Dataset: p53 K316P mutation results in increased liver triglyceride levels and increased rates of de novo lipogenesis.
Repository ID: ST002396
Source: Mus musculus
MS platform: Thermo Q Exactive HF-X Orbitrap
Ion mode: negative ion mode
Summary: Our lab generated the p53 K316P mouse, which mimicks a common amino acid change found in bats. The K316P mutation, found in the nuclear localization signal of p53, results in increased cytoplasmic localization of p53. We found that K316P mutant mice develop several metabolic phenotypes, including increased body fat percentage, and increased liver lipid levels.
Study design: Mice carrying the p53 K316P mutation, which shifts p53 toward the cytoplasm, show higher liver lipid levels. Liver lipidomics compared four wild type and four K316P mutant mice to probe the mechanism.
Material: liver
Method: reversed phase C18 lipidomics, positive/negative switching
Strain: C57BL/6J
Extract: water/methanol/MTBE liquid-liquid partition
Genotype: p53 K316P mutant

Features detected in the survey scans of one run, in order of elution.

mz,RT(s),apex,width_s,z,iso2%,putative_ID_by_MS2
1612.0571,540,1.4e6,8,-,-,
857.5201,542,2.2e8,8,1,15,
850.5620,542,2.0e8,8,1,15,
790.5408,542,6.7e7,8,1,12,
1606.1073,542,1.1e7,7,1,43,
1656.1239,542,9.5e6,5,1,63,
1663.0833,542,6.2e6,8,1,66,
1613.0634,542,4.5e6,8,1,60,
918.5494,542,2.7e6,9,1,-,
840.5325,542,1.5e6,5,-,-,
925.5067,542,1.5e6,8,-,-,
800.5462,543,1.1e8,11,1,14,PC 34:3; C42H78NO8P [M+HCOO]-
740.5248,543,4.0e7,11,1,10,C41H76NO8P [M-H]-
1556.0917,543,3.8e6,9,1,35,
1689.0967,543,3.1e6,7,1,47,
862.5624,543,2.3e6,9,1,-,
1742.0560,543,1.6e6,5,-,-,
883.5355,544,1.3e8,8,1,16,PI 38:5; C47H81O13P [M-H]-
1542.0542,544,3.7e6,11,1,-,
1639.0796,544,3.3e6,8,1,-,
1630.1073,544,2.2e6,8,1,-,
736.4935,546,6.9e7,7,1,12,PE 36:5; C41H72NO8P [M-H]-
1580.0910,546,3.5e6,8,1,-,
951.5224,546,1.5e6,7,-,-,
824.5464,547,5.2e7,7,1,-,
764.5247,547,1.8e7,7,1,-,
1492.0390,547,3.2e6,7,1,-,
1516.0405,547,2.5e6,7,1,95,
909.5514,547,1.7e6,11,1,-,PI 40:6; C49H83O13P [M-H]-
760.4932,548,1.9e7,7,1,-,
823.5516,550,5.0e6,8,-,-,
1632.1206,550,2.3e6,8,1,53,
719.4904,550,1.3e6,5,-,-,
833.5198,551,6.6e7,8,1,15,PI 34:2; C43H79O13P [M-H]-
769.5032,551,4.7e6,7,1,-,PG 36:4; C42H75O10P [M-H]-
812.5246,551,4.7e6,7,1,12,PE 42:9; C47H76NO8P [M-H]-
1582.1044,551,3.6e6,11,1,63,
1666.0978,551,1.5e6,8,1,-,
826.5617,552,2.3e8,8,1,15,
766.5403,552,7.1e7,8,1,13,
1608.1215,552,1.4e7,7,1,59,
1615.0794,552,3.6e6,7,1,38,
894.5477,552,2.7e6,9,1,27,
1641.0959,552,2.4e6,8,1,52,
1676.1106,552,1.3e6,5,1,-,
859.5351,554,5.1e7,8,1,15,
748.4927,554,6.4e6,7,1,-,PE 37:6; C42H72NO8P [M-H]-
695.4670,554,3.4e6,12,1,-,
1564.0590,554,2.5e6,7,1,43,
1659.1422,554,1.7e6,5,-,-,
782.4991,555,3.0e7,11,1,14,C42H73NO10P-
1544.0701,555,5.6e6,8,1,51,
762.5090,556,8.2e7,8,1,-,PE 38:6; C43H74NO8P [M-H]-
712.4934,556,2.7e7,7,1,13,
808.5148,556,8.2e6,11,1,15,C44H75NO10P-
812.5480,556,7.2e6,5,1,-,C44H79NO10P-
774.5073,556,5.3e6,7,1,14,
733.5515,556,3.8e6,7,1,-,
830.4972,556,3.1e6,8,1,-,
673.5293,556,2.8e6,8,1,-,
752.5248,556,2.8e6,5,1,-,
1494.0493,556,1.8e6,16,1,-,
736.4939,559,3.1e7,7,1,-,PE 36:5; C41H72NO8P [M-H]-
838.5622,559,7.2e6,7,1,19,
778.5407,559,2.2e6,7,-,-,C44H77NO8P-
804.4811,559,2.1e6,7,1,-,
745.5042,560,5.6e7,7,1,12,
815.5331,560,5.4e6,5,-,-,
1519.0576,560,1.8e6,16,-,-,
773.5352,562,1.4e7,7,-,-,PG 36:2; C42H79O10P [M-H]-
1543.0604,562,1.8e6,7,-,-,
800.5463,563,6.2e7,8,1,14,C42H78NO8P [M+HCOO]-
740.5247,563,2.4e7,8,1,12,
1568.0720,563,3.5e6,7,-,-,
1635.1313,563,1.6e6,5,-,-,
1606.1068,564,1.5e7,5,1,62,
788.5467,564,4.3e6,5,1,-,
1632.1214,564,3.3e6,9,1,-,
480.3096,564,1.3e6,9,-,-,
850.5617,565,9.5e8,8,1,16,PC 38:6; C46H80NO8P [M+HCOO]-
790.5406,565,2.8e8,9,1,16,C45H77NO8P-
1656.1237,565,1.4e8,7,1,61,
1544.0704,565,7.4e6,9,1,-,
840.5328,565,3.3e6,13,-,-,
1594.0988,565,3.2e6,5,-,-,
728.5242,565,3.0e6,7,1,-,
1597.1051,565,2.9e6,7,-,-,
1724.1096,567,2.8e6,8,1,-,
876.5774,568,1.4e8,8,1,17,
1682.1391,568,3.0e7,7,1,60,
918.5494,568,5.2e6,13,1,-,
1708.1525,568,2.5e6,8,1,87,
1518.0551,568,1.3e6,9,1,-,
816.5561,570,4.1e7,9,1,15,
871.5351,570,2.4e7,6,1,18,PI 37:4; C46H81O13P [M-H]-
814.5634,570,6.1e6,9,1,-,
738.5095,571,1.2e8,5,1,-,
712.4937,571,5.8e7,5,1,11,PE 34:3; C39H72NO8P [M-H]-
750.5093,571,5.5e7,5,1,14,PE 37:5; C42H74NO8P [M-H]-
771.5197,571,3.1e7,5,1,-,C42H77O10P [M-H]-
773.5345,571,1.5e7,5,1,-,
745.5047,571,1.3e7,5,-,-,
808.5150,571,1.1e7,8,1,17,
736.4938,571,9.8e6,5,-,-,
724.4940,571,9.6e6,5,-,-,PE 35:4; C40H72NO8P [M-H]-
869.5567,571,9.0e6,6,-,-,
799.5513,571,8.5e6,5,-,-,
782.4997,571,7.3e6,6,-,-,C42H73NO10P-
897.5514,571,6.5e6,5,1,-,PI 39:5; C48H83O13P [M-H]-
770.5145,571,3.6e6,5,-,-,
797.5356,571,3.6e6,5,-,-,
602.4835,571,3.2e6,5,-,-,
843.5382,571,2.9e6,5,-,-,
505.3516,571,2.8e6,5,-,-,
806.4986,571,2.6e6,6,-,-,
786.5104,571,2.3e6,4,-,-,
867.5513,571,2.2e6,12,-,-,
747.5119,571,1.8e6,4,-,-,
740.5483,572,2.2e8,5,1,12,
265.1483,572,1.7e7,5,1,-,
885.5510,572,1.1e7,8,1,14,PI 38:4; C47H83O13P [M-H]-
739.5434,572,1.0e7,4,-,-,
293.1797,572,8.0e6,5,-,-,
309.1744,572,4.7e6,5,-,-,
353.2006,572,3.5e6,6,-,-,
397.2269,572,3.2e6,5,-,-,
733.5056,572,3.1e6,5,-,-,
325.1847,572,3.0e6,5,-,-,
311.1690,572,2.9e6,6,-,-,
857.5204,572,2.5e6,6,-,-,
754.5422,572,2.3e6,10,-,-,
441.2533,572,1.9e6,5,-,-,
884.5393,572,1.8e6,6,-,-,
861.5430,572,1.6e6,8,-,-,
784.5123,572,1.5e6,9,-,-,
902.5935,573,7.9e6,6,1,-,C50H84NO8P [M+HCOO]-
842.5739,573,2.1e6,5,-,-,
1622.1126,573,1.5e6,16,-,-,
776.5232,575,3.6e6,5,1,-,
847.5349,575,2.4e6,5,-,-,
909.5515,576,5.1e7,6,1,17,PI 40:6; C49H83O13P [M-H]-
1568.0717,576,1.2e7,5,1,-,
830.4977,576,8.7e6,6,1,-,
1594.0882,576,4.0e6,5,1,-,
753.5432,576,3.1e6,5,-,-,
762.1283,577,5.6e6,9,-,-,
762.5092,578,1.0e9,8,1,13,C43H73NO8P-
1526.0239,578,7.7e7,6,1,50,
327.2330,578,5.5e6,8,-,-,C22H31O2-
762.9006,578,5.3e6,10,-,-,
762.1392,578,5.1e6,12,-,-,
452.2785,578,2.1e6,6,-,-,
1544.0705,580,1.4e8,6,1,49,
1552.0383,580,1.9e7,6,1,46,
1494.0537,580,3.5e6,8,1,-,
255.2327,580,1.9e6,18,-,-,
788.5248,581,1.9e8,9,1,-,PE 40:7; C45H76NO8P [M-H]-
1570.0854,581,5.7e7,8,1,50,
769.5492,581,6.4e6,7,-,-,
827.0057,581,3.4e6,7,1,-,
1549.0972,581,2.8e6,9,-,-,
894.5485,581,2.2e6,9,-,-,
826.5619,582,8.1e8,9,1,-,
766.5405,582,2.6e8,9,1,-,
1608.1220,582,1.0e8,7,1,58,
1634.1376,582,4.3e7,7,1,50,
1596.1010,582,7.3e6,9,1,82,
1558.1040,582,7.1e6,7,1,-,
826.1319,582,4.8e6,9,1,-,
303.2327,582,3.2e6,10,-,-,
895.5512,582,2.3e6,7,-,-,
768.4917,582,2.2e6,8,-,-,
1633.1247,582,2.2e6,9,-,-,
852.5772,584,2.0e8,8,1,17,
792.5565,584,5.9e7,8,1,14,
776.5462,584,2.3e7,9,1,12,
1529.1296,584,8.9e6,5,1,48,
716.5243,584,8.0e6,8,1,-,
1660.1554,584,7.4e6,5,1,-,
218.7225,584,4.7e6,12,-,-,
1466.0808,584,3.7e6,5,1,-,
747.5672,585,3.8e7,6,1,12,
687.5454,585,3.7e7,6,1,11,
834.5307,586,1.2e8,5,1,16,
878.5930,586,1.3e7,5,1,-,
747.4992,586,1.1e7,5,1,-,
814.5407,586,7.4e6,5,-,-,
1616.0902,586,5.7e6,5,-,-,
1618.0976,586,3.7e6,5,-,-,
1584.1223,587,1.8e7,6,1,-,
1592.0919,587,1.0e7,6,1,52,
1520.0709,587,9.9e6,6,1,-,
1667.1100,587,4.5e6,5,1,-,
864.5769,589,2.5e6,12,-,-,
885.5512,590,1.1e9,8,1,16,
802.5618,590,7.8e8,9,1,13,
742.5405,590,2.8e8,9,1,14,
1560.1226,590,1.5e8,6,1,50,
1643.1128,590,8.6e7,6,1,57,
1772.1071,590,1.3e7,6,1,55,
